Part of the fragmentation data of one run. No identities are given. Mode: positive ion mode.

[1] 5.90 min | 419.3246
- 71.0871	100
- 149.0266	82
- 85.1030	53
- 57.0713	41
- 295.1504	8
- 121.0311	6
- 382.4370	5
- 167.0376	5
- 340.8680	5
- 177.8081	4
- 81.0719	4
- 121.0429	4

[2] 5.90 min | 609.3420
- 180.1058	100
- 305.1562	44
- 287.1455	25
- 484.2531	16
- 138.0943	16
- 466.2430	14
- 245.1344	14
- 305.1903	13
- 359.1670	10
- 225.9368	9
- 315.3042	9
- 591.3351	8
- 331.1769	7
- 503.4241	7
- 449.2655	7
- 74.8845	7
- 95.1166	6

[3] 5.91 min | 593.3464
- 344.1799	100
- 593.3456	92
- 343.1721	54
- 285.1656	40
- 211.1274	16
- 468.2582	15
- 164.0741	12
- 225.1432	12
- 180.1057	12
- 136.0788	11
- 271.1494	10
- 212.1353	10
- 469.2668	10
- 270.1419	7
- 283.1500	6
- 301.1602	5
- 269.1338	4
- 345.1826	4
- 121.0913	4
- 83.0873	4
- 55.0557	3

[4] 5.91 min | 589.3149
- 346.1980	100
- 589.3159	78
- 464.2276	69
- 333.1900	46
- 465.2346	37
- 348.2140	28
- 406.2198	22
- 299.1450	20
- 466.2404	12
- 392.2021	11
- 447.2285	11
- 331.1779	9
- 318.1679	8
- 343.1740	8
- 91.0550	7
- 137.1248	6

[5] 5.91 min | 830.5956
- 353.2548	100
- 389.2761	88
- 371.2647	76
- 407.2867	48
- 424.3140	39
- 335.2446	37
- 209.1366	20
- 271.1750	17
- 317.2329	16
- 95.0877	15
- 143.0886	15
- 145.1044	14
- 93.0715	14
- 235.1531	14
- 171.1199	14
- 211.1535	13
- 159.1202	13
- 245.1584	13
- 227.1493	12
- 253.1639	12
- 199.1517	11
- 225.1684	10

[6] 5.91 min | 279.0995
- 279.0992	100
- 149.0265	57
- 219.0617	44
- 201.0506	34
- 81.0715	11
- 173.0549	8
- 67.0557	7
- 95.0876	6
- 109.1035	4
- 79.0560	4
- 57.0712	4
- 107.0878	3
- 129.9864	2
- 255.3200	2

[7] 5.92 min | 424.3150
- 353.2544	100
- 371.2654	65
- 389.2762	50
- 335.2435	38
- 271.1743	17
- 145.1043	16
- 157.1044	15
- 235.1532	14
- 95.0876	14
- 209.1370	14
- 143.0885	13
- 245.1585	13
- 317.2328	13
- 105.0722	11
- 183.1204	11
- 197.1366	11
- 253.1638	10
- 227.1479	10
- 93.0719	10
- 169.1046	10
- 199.1526	10
- 407.2873	9

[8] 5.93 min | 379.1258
- 165.0219	100
- 285.0821	40
- 379.1241	28
- 183.0337	25
- 107.0514	23
- 273.0810	21
- 147.0470	12
- 285.1114	8
- 273.1188	7
- 105.0723	7
- 81.0715	7
- 306.0875	6
- 121.1036	6
- 107.0877	6
- 65.9451	5
- 86.0128	5
- 55.0194	5

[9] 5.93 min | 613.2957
- 462.2767	100
- 126.0247	73
- 480.2878	54
- 498.2986	43
- 337.2591	33
- 319.2485	22
- 209.1370	19
- 227.1478	16
- 516.3094	15
- 199.1523	15
- 159.1202	12
- 208.0684	12
- 107.0879	10
- 145.1044	10
- 157.1046	10
- 185.1366	10
- 213.1686	10
- 119.0882	9
- 95.0875	9
- 227.1835	8
- 171.1206	8
- 93.0719	8

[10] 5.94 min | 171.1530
- 72.0460	100
- 171.1529	98
- 89.0728	93
- 83.0872	32
- 55.0557	22
- 100.1141	8
- 85.9422	4

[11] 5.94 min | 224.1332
- 224.1328	100
- 93.0719	65
- 165.0583	37
- 121.0674	23
- 79.0559	22
- 91.0563	15
- 58.0666	15
- 60.0823	8
- 119.0515	8
- 95.0510	6
- 113.9664	3
- 200.9765	3
- 155.9786	2
- 159.9731	2

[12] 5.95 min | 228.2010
- 95.0876	100
- 67.0557	53
- 81.0716	49
- 175.1519	46
- 109.1035	44
- 83.0873	39
- 55.0557	37
- 193.1628	25
- 69.0714	22
- 97.1032	21
- 228.2015	16
- 133.1040	13
- 93.0720	11
- 119.0880	10
- 211.1736	8
- 151.1511	7
- 123.1194	7
- 147.1201	6
- 57.0713	6
- 119.9778	6
- 107.0878	6
- 111.0829	6

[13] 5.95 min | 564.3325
- 413.3126	100
- 431.3241	86
- 95.0877	29
- 159.1208	22
- 145.1043	17
- 213.1684	17
- 107.0876	15
- 93.0719	14
- 119.0883	14
- 81.0716	13
- 105.0722	12
- 173.1363	12
- 147.1199	11
- 133.1041	11
- 227.1836	11
- 157.1049	11
- 171.1208	11
- 484.3717	10
- 67.0556	10
- 161.1362	10
- 241.1997	9
- 131.0884	8

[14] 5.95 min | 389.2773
- 353.2549	100
- 371.2650	91
- 105.0722	30
- 389.2766	30
- 95.0875	28
- 107.0879	27
- 145.1045	26
- 335.2435	26
- 93.0721	24
- 157.1046	23
- 119.0885	23
- 159.1201	22
- 81.0716	21
- 197.1358	20
- 147.1199	20
- 121.1035	18
- 171.1206	17
- 67.0558	16
- 133.1039	16
- 131.0882	14
- 199.1529	14
- 143.0887	14

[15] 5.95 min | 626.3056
- 88.0412	100
- 145.0639	31
- 626.3041	21
- 91.0562	17
- 70.0303	14
- 67.0557	13
- 79.0558	12
- 480.2349	11
- 81.0716	10
- 117.0725	10
- 131.0884	10
- 93.0716	8
- 105.0723	8
- 391.1855	7
- 119.0880	6
- 107.0876	5
- 157.1048	5
- 95.0877	5
- 145.1046	4
- 171.1206	4
- 76.0231	4
- 85.0124	4

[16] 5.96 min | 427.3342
- 356.2737	100
- 374.2840	70
- 355.2701	54
- 165.0944	39
- 373.2802	39
- 119.0882	23
- 105.0721	19
- 107.0877	19
- 133.1040	18
- 95.0874	18
- 81.0717	15
- 147.1197	14
- 121.1039	14
- 109.1034	14
- 145.1042	13
- 55.0556	12
- 159.1205	10
- 162.0253	10
- 67.0557	10
- 93.0719	9
- 137.0993	9
- 79.0558	9

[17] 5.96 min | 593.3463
- 344.1797	100
- 593.3453	100
- 343.1722	52
- 285.1654	40
- 180.1057	36
- 468.2584	16
- 211.1272	15
- 303.1768	14
- 136.0787	13
- 164.0741	12
- 225.1433	12
- 212.1352	10
- 271.1492	10
- 469.2669	9
- 270.1415	7
- 283.1497	6
- 121.0913	5
- 269.1343	5
- 83.0872	4
- 124.0787	4
- 120.0836	4
- 301.1600	4

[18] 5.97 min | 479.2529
- 178.0206	100
- 126.0246	71
- 71.0143	69
- 206.0163	62
- 224.0270	56
- 248.0273	44
- 109.1035	42
- 95.0875	35
- 81.0715	35
- 123.1193	25
- 95.0149	24
- 179.1833	20
- 136.0092	18
- 220.0326	18
- 108.0137	17
- 69.0714	17
- 67.0558	13
- 133.1044	13
- 119.0882	13
- 207.1785	12
- 55.0556	11
- 93.0719	11

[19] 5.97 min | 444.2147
- 248.0271	100
- 109.1035	67
- 95.0875	66
- 81.0716	64
- 220.0321	61
- 123.1194	50
- 126.0248	50
- 95.0147	31
- 67.0558	29
- 426.1997	26
- 179.1829	19
- 55.0557	19
- 119.0882	18
- 85.0302	17
- 105.0719	16
- 133.1038	16
- 69.0713	15
- 107.0877	14
- 207.1792	14
- 97.0306	13
- 93.0718	13
- 108.0136	13

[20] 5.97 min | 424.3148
- 371.2655	100
- 353.2548	74
- 389.2769	40
- 159.1203	15
- 335.2440	15
- 107.0879	14
- 95.0877	13
- 406.2764	12
- 407.2864	12
- 145.1041	12
- 105.0723	12
- 93.0720	12
- 119.0881	11
- 81.0717	11
- 213.1683	11
- 147.1199	11
- 197.1365	10
- 133.1042	10
- 157.1044	9
- 121.1037	8
- 211.1525	8
- 131.0887	7

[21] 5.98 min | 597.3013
- 464.2929	100
- 126.0245	43
- 201.1680	17
- 482.3022	16
- 95.0875	12
- 105.0722	11
- 135.1198	10
- 55.0557	10
- 346.1908	9
- 175.1519	8
- 81.0718	8
- 107.0876	8
- 119.0881	8
- 147.1196	7
- 208.0689	7
- 67.0555	7
- 339.2745	7
- 345.1853	7
- 93.0717	6
- 145.1052	6
- 149.1355	6
- 133.1041	6

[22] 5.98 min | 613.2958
- 462.2768	100
- 126.0247	74
- 480.2877	58
- 498.2988	42
- 337.2596	34
- 319.2490	23
- 209.1369	20
- 516.3093	20
- 227.1480	17
- 199.1525	16
- 157.1047	13
- 159.1203	13
- 208.0681	13
- 213.1681	11
- 145.1043	10
- 119.0881	10
- 185.1365	10
- 107.0878	10
- 171.1204	9
- 227.1836	9
- 105.0721	9
- 95.0876	9

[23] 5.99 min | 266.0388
- 248.0274	100
- 126.0247	61
- 85.0302	31
- 95.0149	20
- 108.0136	19
- 123.0103	18
- 97.0304	16
- 113.0259	14
- 141.0213	13
- 115.0415	6
- 248.0532	5
- 57.0350	4
- 266.0386	3

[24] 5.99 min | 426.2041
- 355.2702	100
- 373.2809	61
- 145.1042	16
- 105.0721	16
- 159.1202	15
- 119.0881	15
- 133.1042	15
- 81.0716	14
- 107.0879	14
- 95.0875	12
- 165.0945	12
- 109.1036	10
- 93.0719	10
- 147.1197	9
- 372.2689	8
- 213.1678	7
- 131.0882	7
- 199.1525	7
- 121.1037	7
- 426.2016	7
- 79.0559	7
- 91.0562	6

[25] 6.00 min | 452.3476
- 371.2659	100
- 353.2536	39
- 389.2753	18
- 381.3213	12
- 119.0884	11
- 105.0720	11
- 159.1207	10
- 95.0874	10
- 197.1363	9
- 55.0556	8
- 145.1048	8
- 123.0829	8
- 91.0560	7
- 271.1775	7
- 79.0554	7
- 83.0508	7
- 67.0558	7
- 109.1042	7
- 184.0626	7
- 282.7249	7
- 81.0713	6
- 133.1036	6

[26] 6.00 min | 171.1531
- 72.0460	100
- 171.1529	95
- 89.0728	92
- 83.0871	32
- 55.0557	21
- 100.1142	7
- 111.0827	5
- 148.9800	5
- 64.0364	4
- 113.1095	3

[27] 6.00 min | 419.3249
- 71.0871	100
- 149.0265	95
- 85.1030	57
- 57.0714	55
- 127.1508	7
- 280.1624	4
- 60.8879	4

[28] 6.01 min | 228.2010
- 95.0876	100
- 81.0716	53
- 109.1036	49
- 67.0558	48
- 175.1519	46
- 83.0873	36
- 55.0557	35
- 193.1628	24
- 97.1033	22
- 69.0714	19
- 228.2006	15
- 133.1041	14
- 93.0719	12
- 119.0882	9
- 211.1740	9
- 79.0558	8
- 107.0878	8
- 119.9779	7
- 151.1512	7
- 71.0507	7
- 147.1199	7
- 97.0668	6

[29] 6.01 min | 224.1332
- 224.1328	100
- 93.0719	69
- 165.0583	33
- 121.0673	21
- 79.0559	21
- 91.0562	18
- 58.0666	13
- 71.0144	13
- 178.0208	10
- 60.0822	7
- 119.0516	6
- 113.9660	5
- 95.0510	5
- 126.0245	5
- 159.9725	5
- 103.0564	3
- 105.0469	3
- 200.9773	3
- 177.9599	2
- 155.9781	2
- 141.9613	2

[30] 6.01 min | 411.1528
- 107.0515	100
- 299.0977	24
- 287.0974	22
- 193.0538	21
- 179.0378	12
- 153.0580	10
- 141.0578	9
- 181.0536	8
- 317.1078	6
- 305.1085	6
- 271.1025	4
- 167.0376	4
- 259.1015	4
- 165.0582	3
- 119.0516	3
- 79.0559	3

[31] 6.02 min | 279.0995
- 279.0991	100
- 149.0267	53
- 219.0613	42
- 201.0507	34
- 173.0555	5
- 204.0485	4
- 81.0716	3
- 95.0880	3
- 57.0712	3
- 67.0559	3
- 89.9358	2
- 66.0075	2

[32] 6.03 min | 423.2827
- 405.2724	100
- 93.0719	31
- 130.0679	23
- 95.0877	22
- 81.0717	21
- 145.1044	21
- 107.0879	21
- 133.1041	20
- 91.0563	18
- 105.0722	18
- 351.2394	16
- 119.0883	15
- 159.1206	14
- 147.1200	14
- 341.2552	14
- 369.2493	13
- 109.1034	12
- 135.1199	11
- 79.0559	11
- 67.0557	10
- 387.2610	9
- 157.1039	9

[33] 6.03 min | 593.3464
- 344.1797	100
- 593.3452	91
- 343.1722	49
- 285.1656	37
- 180.1057	35
- 468.2589	16
- 211.1274	14
- 303.1761	14
- 164.0741	13
- 136.0786	13
- 225.1432	12
- 271.1500	10
- 469.2679	9
- 212.1353	8
- 270.1418	7
- 124.0785	7
- 345.1853	6
- 283.1491	5
- 55.0556	4
- 269.1332	4
- 121.0912	4
- 120.0833	4

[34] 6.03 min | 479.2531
- 178.0207	100
- 206.0160	68
- 126.0248	66
- 224.0270	58
- 71.0144	52
- 109.1036	48
- 248.0273	48
- 95.0876	41
- 81.0715	32
- 123.1196	25
- 69.0714	20
- 266.0390	19
- 136.0092	19
- 67.0557	17
- 95.0148	17
- 220.0322	17
- 119.0884	17
- 149.0995	16
- 179.1833	16
- 207.1785	14
- 108.0137	12
- 105.0720	10

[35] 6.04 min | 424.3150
- 371.2654	100
- 353.2549	42
- 389.2763	31
- 145.1045	12
- 107.0878	12
- 424.3192	11
- 197.1365	11
- 105.0722	10
- 157.1045	9
- 55.0557	9
- 81.0716	9
- 159.1201	8
- 95.0875	8
- 131.0885	7
- 147.1196	7
- 406.2739	7
- 119.0884	7
- 93.0718	6
- 143.0887	6
- 245.1582	6
- 185.1361	6
- 335.2434	6

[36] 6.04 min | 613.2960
- 462.2768	100
- 126.0247	72
- 480.2879	56
- 498.2989	40
- 337.2594	34
- 209.1372	22
- 516.3098	20
- 319.2484	19
- 227.1481	17
- 208.0684	14
- 199.1524	14
- 159.1203	13
- 213.1682	12
- 157.1048	12
- 107.0880	11
- 105.0722	10
- 145.1042	10
- 185.1364	10
- 119.0882	9
- 95.0875	9
- 81.0716	9
- 133.1039	9

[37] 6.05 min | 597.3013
- 464.2924	100
- 126.0248	39
- 180.1060	36
- 181.1092	18
- 201.1678	15
- 482.3028	14
- 81.0718	10
- 215.1841	9
- 95.0876	9
- 121.1036	9
- 161.1361	8
- 105.0722	8
- 107.0877	8
- 208.0680	7
- 135.1195	7
- 133.1038	7
- 346.1906	6
- 93.0718	6
- 147.1192	5
- 131.0884	5
- 79.0558	5
- 436.9404	5

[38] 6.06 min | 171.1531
- 171.1529	100
- 72.0460	94
- 89.0728	79
- 83.0873	30
- 55.0557	21
- 100.1143	8

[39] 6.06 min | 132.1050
- 86.0982	100
- 88.0061	27
- 89.0038	15
- 97.0115	14
- 69.0714	8
- 98.0093	7
- 115.9669	6
- 132.1047	4
- 117.9619	3
- 79.0005	3

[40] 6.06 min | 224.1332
- 224.1328	100
- 93.0719	71
- 165.0581	41
- 79.0559	24
- 121.0674	23
- 91.0562	16
- 58.0665	15
- 60.0823	8
- 119.0517	7
- 113.9662	6
- 95.0511	5
- 155.9775	4
- 200.9768	4
- 159.9723	4
- 105.0469	3
- 141.9618	3
- 178.0208	2
- 71.0143	2
- 103.0563	2
- 177.9602	2

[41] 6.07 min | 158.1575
- 158.1573	100
- 102.0935	46
- 57.0714	19
- 112.1145	6
- 55.9357	3
- 86.0981	3
- 69.0714	2
- 56.0508	2
- 135.9493	2
- 116.1094	2
- 70.0664	2

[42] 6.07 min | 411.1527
- 107.0514	100
- 193.0537	22
- 299.0977	20
- 287.0977	18
- 179.0369	12
- 153.0579	11
- 317.1087	10
- 141.0576	8
- 167.0375	7
- 271.1014	4
- 181.0528	4
- 79.0558	4
- 163.0419	4
- 305.1073	4
- 119.0516	3

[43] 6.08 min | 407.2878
- 353.2539	100
- 371.2649	62
- 95.0876	61
- 407.2885	54
- 93.0718	45
- 81.0717	43
- 107.0879	35
- 335.2431	32
- 159.1200	29
- 145.1039	28
- 105.0721	28
- 389.2788	28
- 343.2697	27
- 135.1197	26
- 147.1196	26
- 79.0558	25
- 121.1035	23
- 157.1045	23
- 109.1036	23
- 67.0558	21
- 173.1363	20
- 119.0881	20

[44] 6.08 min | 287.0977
- 167.0374	100
- 287.0974	97
- 147.0473	47
- 119.0516	19
- 107.0515	6
- 91.0559	5
- 67.0192	4
- 185.0485	3

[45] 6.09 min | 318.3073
- 318.3070	100
- 256.2685	35
- 88.0777	13
- 102.0936	12
- 70.0667	12
- 57.0713	8
- 113.0619	6
- 58.0666	3
- 71.0871	3
- 300.2966	3
- 83.0873	3
- 206.9701	3
- 111.0825	3
- 53.9185	3
- 113.1165	2

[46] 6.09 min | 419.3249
- 71.0871	100
- 149.0266	96
- 57.0714	56
- 85.1030	50
- 127.1511	9
- 167.0375	6
- 140.9798	5
- 79.0096	5
- 94.0991	5

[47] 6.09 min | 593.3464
- 180.1057	100
- 303.1766	47
- 344.1797	28
- 593.3452	22
- 124.0784	21
- 343.1721	15
- 468.2589	10
- 285.1658	10
- 164.0741	7
- 136.0787	7
- 138.0944	6
- 120.0833	4
- 211.1275	4
- 225.1433	3

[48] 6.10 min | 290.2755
- 290.2750	100
- 242.2528	40
- 88.0776	27
- 56.0509	9
- 74.0616	8
- 57.0714	7
- 118.0887	6
- 58.0666	5
- 122.0840	4
- 71.0872	4
- 60.0458	2
- 272.2645	2

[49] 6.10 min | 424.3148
- 371.2654	100
- 353.2544	56
- 389.2760	39
- 145.1042	14
- 424.3145	13
- 197.1366	11
- 81.0716	10
- 105.0723	9
- 107.0877	9
- 93.0719	9
- 121.1040	9
- 157.1043	9
- 159.1205	9
- 169.1051	9
- 335.2427	8
- 147.1198	7
- 183.1210	7
- 95.0874	7
- 131.0884	7
- 55.0557	7
- 199.1521	7
- 91.0562	6

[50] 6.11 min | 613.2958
- 462.2767	100
- 126.0247	72
- 480.2879	55
- 498.2984	38
- 337.2593	33
- 209.1368	23
- 319.2486	21
- 516.3098	15
- 227.1480	14
- 199.1524	13
- 159.1204	13
- 208.0681	12
- 213.1680	12
- 107.0877	11
- 157.1046	10
- 185.1362	10
- 227.1837	10
- 145.1042	10
- 81.0715	10
- 105.0722	9
- 133.1040	9
- 95.0876	9

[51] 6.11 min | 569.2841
- 88.0412	100
- 569.2827	19
- 79.0561	15
- 91.0562	15
- 480.2341	14
- 105.0722	12
- 67.0558	11
- 117.0720	11
- 131.0884	8
- 93.0720	8
- 81.0716	8
- 70.0303	8
- 120.0139	7
- 119.0881	6
- 391.1843	6
- 85.0125	5
- 129.0725	5
- 95.0875	5
- 55.0556	5
- 109.1036	4
- 157.1047	4
- 359.2111	4

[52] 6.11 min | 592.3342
- 180.1058	100
- 343.1724	78
- 344.1768	58
- 303.1768	52
- 592.3338	33
- 136.0788	25
- 164.0741	23
- 124.0785	19
- 468.2565	12
- 467.2501	12
- 285.1660	10
- 225.1441	7
- 301.1621	6
- 211.1277	6
- 138.0943	6
- 120.0837	6
- 466.2449	5
- 137.0822	5
- 271.1493	5
- 299.1472	4
- 181.1088	4
- 302.1645	4

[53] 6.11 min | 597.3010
- 464.2929	100
- 180.1059	65
- 126.0247	56
- 181.1093	45
- 304.1803	14
- 95.0876	14
- 161.1363	12
- 208.0674	11
- 107.0877	11
- 81.0714	11
- 55.0558	10
- 482.3042	10
- 147.1205	10
- 182.1111	10
- 133.1042	8
- 303.1772	8
- 201.1680	8
- 181.1260	7
- 321.2656	7
- 121.1037	7
- 109.1037	7
- 215.1842	7

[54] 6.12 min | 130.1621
- 130.1619	100
- 88.1140	59
- 87.0060	10
- 74.0980	8
- 57.0713	6
- 86.0980	3
- 74.0252	2
- 113.9662	2

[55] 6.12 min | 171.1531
- 72.0460	100
- 171.1529	98
- 89.0729	87
- 83.0873	30
- 55.0558	22
- 100.1142	6
- 148.9792	4
- 148.8826	4
- 105.9155	3

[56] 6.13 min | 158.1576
- 158.1574	100
- 102.0936	50
- 57.0714	23
- 112.1146	4
- 86.0984	2
- 56.0509	2

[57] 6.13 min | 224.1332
- 224.1329	100
- 93.0719	79
- 165.0582	34
- 121.0675	26
- 79.0560	25
- 91.0562	19
- 58.0666	17
- 119.0517	7
- 60.0823	7
- 113.9663	6
- 103.0565	5
- 159.9725	4
- 155.9782	4
- 141.9616	4
- 77.0401	4
- 95.0513	3
- 200.9764	3
- 97.9710	3
- 105.0472	3
- 53.0401	3
- 177.9602	3

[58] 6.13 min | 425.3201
- 372.2693	100
- 371.2655	57
- 354.2583	37
- 353.2550	36
- 107.0877	19
- 425.3168	16
- 390.2802	15
- 336.2467	14
- 119.0885	13
- 95.0875	12
- 81.0716	12
- 105.0723	12
- 159.1205	12
- 157.1041	10
- 143.0883	9
- 373.2801	9
- 79.0560	9
- 93.0720	9
- 145.1045	8
- 133.1045	7
- 160.1241	7
- 123.0837	7

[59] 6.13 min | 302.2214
- 95.0875	100
- 165.1673	99
- 240.2372	93
- 81.0715	83
- 189.1677	74
- 241.2409	73
- 67.0557	70
- 285.1952	65
- 109.1036	56
- 207.1785	48
- 83.0875	38
- 55.0556	30
- 69.0714	29
- 133.1040	27
- 119.0880	26
- 93.0719	24
- 107.0879	22
- 57.0713	19
- 91.0562	17
- 123.1196	16
- 97.1033	14
- 121.1036	14

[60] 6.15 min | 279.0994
- 279.0991	100
- 149.0266	57
- 219.0614	46
- 201.0507	29
- 173.0553	7
- 81.0715	3
- 95.0875	3
- 255.8349	2
- 162.9259	2
- 57.0714	2
- 104.9453	2

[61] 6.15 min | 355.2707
- 355.2703	100
- 95.0875	22
- 159.1202	18
- 145.1043	18
- 105.0722	17
- 213.1679	15
- 81.0717	13
- 147.1200	13
- 107.0878	13
- 91.0561	12
- 109.1036	12
- 133.1037	12
- 119.0877	11
- 93.0720	11
- 131.0886	11
- 121.1043	9
- 199.1523	9
- 245.1581	9
- 161.1358	8
- 67.0557	8
- 55.0556	7
- 337.2593	7

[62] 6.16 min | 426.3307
- 373.2811	100
- 355.2703	59
- 107.0879	16
- 147.1199	14
- 119.0881	13
- 145.1045	11
- 133.1040	11
- 105.0722	11
- 159.1203	10
- 161.1360	10
- 213.1685	9
- 95.0876	9
- 93.0718	8
- 247.1741	7
- 81.0716	7
- 121.1039	6
- 109.1035	6
- 91.0562	5
- 231.1793	5
- 131.0884	5
- 185.1360	5
- 199.1525	5

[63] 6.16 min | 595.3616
- 180.1057	100
- 303.1767	29
- 124.0784	11
- 138.0944	6
- 305.1921	6
- 120.0834	3

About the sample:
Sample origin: Mus musculus
Acquired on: Q Exactive
Study: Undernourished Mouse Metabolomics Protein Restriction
